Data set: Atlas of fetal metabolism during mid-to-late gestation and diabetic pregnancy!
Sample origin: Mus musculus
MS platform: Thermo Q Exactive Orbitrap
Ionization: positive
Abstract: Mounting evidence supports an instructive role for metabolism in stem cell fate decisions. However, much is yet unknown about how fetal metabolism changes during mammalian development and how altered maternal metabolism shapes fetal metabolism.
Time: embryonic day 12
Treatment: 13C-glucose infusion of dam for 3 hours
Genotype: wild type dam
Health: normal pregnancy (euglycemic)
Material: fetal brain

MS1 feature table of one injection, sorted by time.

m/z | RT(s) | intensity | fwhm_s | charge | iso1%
146.9798 | 519 | 3.8e4 | 214 | - | -
516.0613 | 519 | 3.7e4 | 13 | - | -
382.1331 | 519 | 3.4e4 | 19 | - | -
142.0360 | 519 | 3.0e4 | 16 | - | -
441.0556 | 519 | 2.8e4 | 16 | - | -
423.1814 | 519 | 2.4e4 | 47 | - | -
262.0678 | 519 | 2.3e4 | 16 | - | -
175.0820 | 519 | 2.0e4 | 13 | - | -
272.0866 | 519 | 2.0e4 | 16 | - | -
147.0913 | 519 | 1.9e4 | 32 | - | -
245.0889 | 519 | 1.6e4 | 22 | - | -
129.0656 | 519 | 1.5e4 | 99 | - | -
220.0028 | 522 | 1.4e5 | 25 | - | -
635.0979 | 522 | 1.3e5 | 13 | - | -
262.1022 | 522 | 1.2e5 | 25 | 1 | 24
157.0734 | 522 | 9.6e4 | 25 | - | -
156.0548 | 522 | 8.5e4 | 19 | - | -
156.0963 | 522 | 5.8e4 | 50 | - | -
569.0535 | 522 | 5.7e4 | 22 | - | -
143.0231 | 522 | 5.7e4 | 19 | - | -
156.0693 | 522 | 5.5e4 | 13 | - | -
171.0872 | 522 | 2.8e4 | 19 | - | -
385.0574 | 522 | 2.8e4 | 25 | - | -
382.1988 | 522 | 2.8e4 | 44 | - | -
657.0786 | 522 | 2.5e4 | 13 | - | -
312.1305 | 522 | 1.6e4 | 16 | - | -
582.0741 | 522 | 1.5e4 | 16 | - | -
706.0999 | 525 | 1.2e5 | 13 | - | -
142.0446 | 525 | 1.1e5 | 19 | - | -
250.0498 | 525 | 1.0e5 | 19 | - | -
343.0108 | 525 | 9.7e4 | 19 | - | -
466.0190 | 525 | 8.0e4 | 16 | - | -
142.0720 | 525 | 7.2e4 | 22 | - | -
142.0307 | 525 | 6.5e4 | 25 | - | -
587.0655 | 525 | 5.7e4 | 13 | - | -
319.1597 | 525 | 5.3e4 | 16 | - | -
494.1313 | 525 | 4.9e4 | 19 | - | -
221.0762 | 525 | 4.7e4 | 23 | - | -
142.0478 | 525 | 4.2e4 | 10 | - | -
728.0810 | 525 | 3.9e4 | 13 | - | -
142.0381 | 525 | 3.9e4 | 13 | - | -
146.1647 | 525 | 3.3e4 | 13 | - | -
431.0895 | 525 | 2.9e4 | 19 | - | -
246.0481 | 525 | 2.6e4 | 16 | - | -
710.0713 | 525 | 2.4e4 | 16 | - | -
205.0217 | 525 | 2.3e4 | 16 | - | -
204.1336 | 525 | 2.0e4 | 13 | - | -
220.9989 | 525 | 1.5e4 | 16 | - | -
276.1544 | 529 | 2.0e5 | 19 | 1 | 10
268.1016 | 529 | 1.6e5 | 23 | 1 | 10
446.0449 | 529 | 1.5e5 | 16 | - | -
142.0087 | 529 | 1.1e5 | 19 | - | -
232.1396 | 529 | 5.3e4 | 13 | - | -
212.1350 | 529 | 5.2e4 | 51 | - | -
212.1170 | 529 | 5.2e4 | 51 | - | -
327.0073 | 529 | 4.7e4 | 32 | - | -
223.0739 | 529 | 3.8e4 | 26 | - | -
185.9896 | 529 | 3.1e4 | 19 | - | -
180.0866 | 529 | 3.0e4 | 45 | - | -
304.1601 | 529 | 2.7e4 | 16 | - | -
349.0530 | 529 | 2.1e4 | 13 | - | -
375.0944 | 529 | 2.1e4 | 13 | - | -
263.1226 | 529 | 2.0e4 | 16 | - | -
262.0255 | 529 | 2.0e4 | 16 | - | -
262.1386 | 529 | 1.6e4 | 13 | - | -
183.1488 | 529 | 1.6e4 | 29 | - | -
82.0523 | 529 | 1.4e4 | 16 | - | -
95.0606 | 529 | 1.3e4 | 403 | - | -
156.0560 | 532 | 7.1e4 | 16 | - | -
205.0343 | 532 | 6.6e4 | 32 | - | -
188.1752 | 532 | 5.2e4 | 135 | - | -
228.0608 | 532 | 2.7e4 | 19 | - | -
248.0866 | 532 | 2.2e4 | 16 | - | -
243.1365 | 532 | 1.9e4 | 87 | - | -
136.0965 | 532 | 1.9e4 | 29 | - | -
116.1069 | 532 | 1.8e4 | 54 | - | -
335.0723 | 535 | 9.4e4 | 19 | - | -
422.9768 | 535 | 5.4e4 | 16 | - | -
403.0025 | 535 | 3.5e4 | 13 | - | -
179.9817 | 535 | 2.9e4 | 29 | - | -
283.9659 | 535 | 2.6e4 | 20 | - | -
476.0914 | 535 | 2.1e4 | 13 | - | -
321.9506 | 535 | 2.0e4 | 16 | - | -
338.0847 | 538 | 6.4e4 | 26 | - | -
261.9842 | 538 | 5.3e4 | 20 | - | -
184.0237 | 538 | 5.1e4 | 16 | - | -
233.1123 | 538 | 3.7e4 | 16 | - | -
401.9169 | 538 | 2.8e4 | 19 | - | -
294.0805 | 538 | 2.3e4 | 19 | - | -
618.4475 | 538 | 1.9e4 | 48 | - | -
337.1229 | 538 | 1.9e4 | 86 | - | -
120.9660 | 538 | 1.3e4 | 26 | - | -
342.0154 | 538 | 1.1e4 | 29 | - | -
139.0499 | 538 | 1.0e4 | 19 | - | -
99.0554 | 538 | 9.2e3 | 35 | - | -
184.0694 | 542 | 1.8e5 | 29 | - | -
184.1016 | 542 | 1.2e5 | 51 | - | -
588.0844 | 542 | 7.9e4 | 16 | - | -
205.0813 | 542 | 6.5e4 | 20 | - | -
88.1124 | 542 | 6.0e4 | 26 | - | -
379.9347 | 542 | 4.7e4 | 16 | - | -
299.9688 | 542 | 4.5e4 | 23 | - | -
459.9003 | 542 | 3.6e4 | 13 | - | -
212.1109 | 542 | 3.4e4 | 35 | - | -
402.0547 | 542 | 2.6e4 | 23 | - | -
492.0062 | 542 | 2.3e4 | 20 | - | -
266.0859 | 542 | 1.9e4 | 16 | - | -
103.0615 | 542 | 1.9e4 | 23 | - | -
617.6954 | 542 | 1.7e4 | 45 | - | -
359.9604 | 542 | 1.7e4 | 13 | - | -
186.1596 | 542 | 1.6e4 | 19 | - | -
166.0858 | 542 | 1.5e4 | 104 | - | -
224.1275 | 542 | 1.3e4 | 328 | - | -
381.9423 | 542 | 1.2e4 | 19 | - | -
308.0898 | 545 | 2.1e5 | 68 | 1 | 12
383.1144 | 545 | 1.9e5 | 16 | 1 | 15
324.0577 | 545 | 1.1e5 | 26 | 1 | 14
219.0258 | 545 | 9.7e4 | 19 | - | -
321.1278 | 545 | 7.7e4 | 19 | - | -
617.9467 | 545 | 6.5e4 | 29 | - | -
617.8212 | 545 | 5.7e4 | 23 | 2 | 56
469.0479 | 545 | 4.3e4 | 16 | - | -
212.1143 | 545 | 4.2e4 | 16 | - | -
184.0426 | 545 | 4.1e4 | 29 | - | -
279.0464 | 545 | 3.9e4 | 13 | - | -
339.1385 | 545 | 3.7e4 | 26 | - | -
389.1300 | 545 | 2.9e4 | 26 | - | -
336.8928 | 545 | 2.7e4 | 23 | - | -
452.0828 | 545 | 2.6e4 | 13 | - | -
450.0759 | 545 | 2.6e4 | 19 | - | -
545.0424 | 545 | 2.5e4 | 16 | - | -
457.9242 | 545 | 2.4e4 | 19 | - | -
132.1016 | 545 | 2.2e4 | 138 | - | -
171.1374 | 545 | 2.2e4 | 82 | - | -
281.0727 | 545 | 2.2e4 | 23 | - | -
265.1381 | 545 | 2.1e4 | 19 | - | -
203.0843 | 545 | 1.9e4 | 16 | - | -
279.6848 | 545 | 1.9e4 | 16 | - | -
562.1524 | 545 | 1.7e4 | 13 | - | -
346.0397 | 545 | 1.6e4 | 35 | - | -
89.0712 | 545 | 1.5e4 | 124 | - | -
284.1327 | 545 | 1.3e4 | 23 | - | -
366.0794 | 545 | 1.3e4 | 13 | - | -
104.0991 | 545 | 1.3e4 | 16 | - | -
264.0890 | 545 | 1.3e4 | 16 | - | -
276.0724 | 545 | 1.2e4 | 23 | - | -
147.1012 | 545 | 1.2e4 | 87 | - | -
118.1002 | 545 | 1.1e4 | 194 | - | -
273.9533 | 545 | 1.1e4 | 19 | - | -
125.0377 | 545 | 1.0e4 | 71 | - | -
190.1067 | 548 | 2.0e5 | 370 | - | -
227.2221 | 548 | 1.4e5 | 35 | 1 | 13
212.1049 | 548 | 1.3e5 | 74 | - | -
198.0756 | 548 | 9.6e4 | 19 | 1 | 19
618.0719 | 548 | 6.4e4 | 29 | - | -
278.9088 | 548 | 4.8e4 | 23 | - | -
278.0625 | 548 | 4.7e4 | 29 | - | -
243.0255 | 548 | 4.7e4 | 26 | - | -
176.9610 | 548 | 4.7e4 | 35 | - | -
228.1223 | 548 | 4.4e4 | 121 | - | -
283.0180 | 548 | 4.3e4 | 23 | - | -
256.9269 | 548 | 4.3e4 | 29 | - | -
414.8825 | 548 | 3.8e4 | 19 | - | -
215.1017 | 548 | 3.5e4 | 26 | - | -
706.0808 | 548 | 3.2e4 | 26 | - | -
618.1977 | 548 | 3.1e4 | 55 | - | -
293.1442 | 548 | 3.1e4 | 19 | - | -
152.0702 | 548 | 2.9e4 | 19 | - | -
358.8745 | 548 | 2.8e4 | 19 | - | -
122.0810 | 548 | 2.8e4 | 249 | - | -
353.9192 | 548 | 2.7e4 | 19 | - | -
112.0506 | 548 | 2.7e4 | 26 | - | -
249.0456 | 548 | 2.7e4 | 19 | - | -
333.0849 | 548 | 2.6e4 | 81 | - | -
289.0377 | 548 | 2.4e4 | 23 | - | -
157.0966 | 548 | 2.0e4 | 187 | - | -
193.9874 | 548 | 1.9e4 | 35 | - | -
496.9690 | 548 | 1.8e4 | 13 | - | -
398.9922 | 548 | 1.8e4 | 19 | - | -
220.0572 | 548 | 1.7e4 | 13 | - | -
104.0593 | 548 | 1.7e4 | 124 | - | -
104.0426 | 548 | 1.5e4 | 90 | - | -
285.0244 | 548 | 1.4e4 | 13 | - | -
304.0587 | 548 | 1.4e4 | 13 | - | -
512.9465 | 548 | 1.4e4 | 13 | - | -
309.0142 | 548 | 1.3e4 | 13 | - | -
280.0691 | 548 | 1.3e4 | 13 | - | -
304.0310 | 548 | 1.3e4 | 19 | - | -
265.0656 | 548 | 1.3e4 | 23 | - | -
245.0323 | 548 | 1.2e4 | 16 | - | -
430.8600 | 548 | 1.2e4 | 16 | - | -
157.0104 | 548 | 1.0e4 | 13 | - | -
284.2937 | 548 | 9.7e3 | 19 | - | -
171.0531 | 548 | 8.6e3 | 32 | - | -
240.1699 | 548 | 8.6e3 | 35 | - | -
282.0995 | 551 | 1.1e5 | 35 | 1 | 14
261.0361 | 551 | 7.6e4 | 22 | - | -
247.1027 | 551 | 6.3e4 | 22 | - | -
267.0560 | 551 | 4.0e4 | 19 | - | -
500.0211 | 551 | 3.5e4 | 26 | - | -
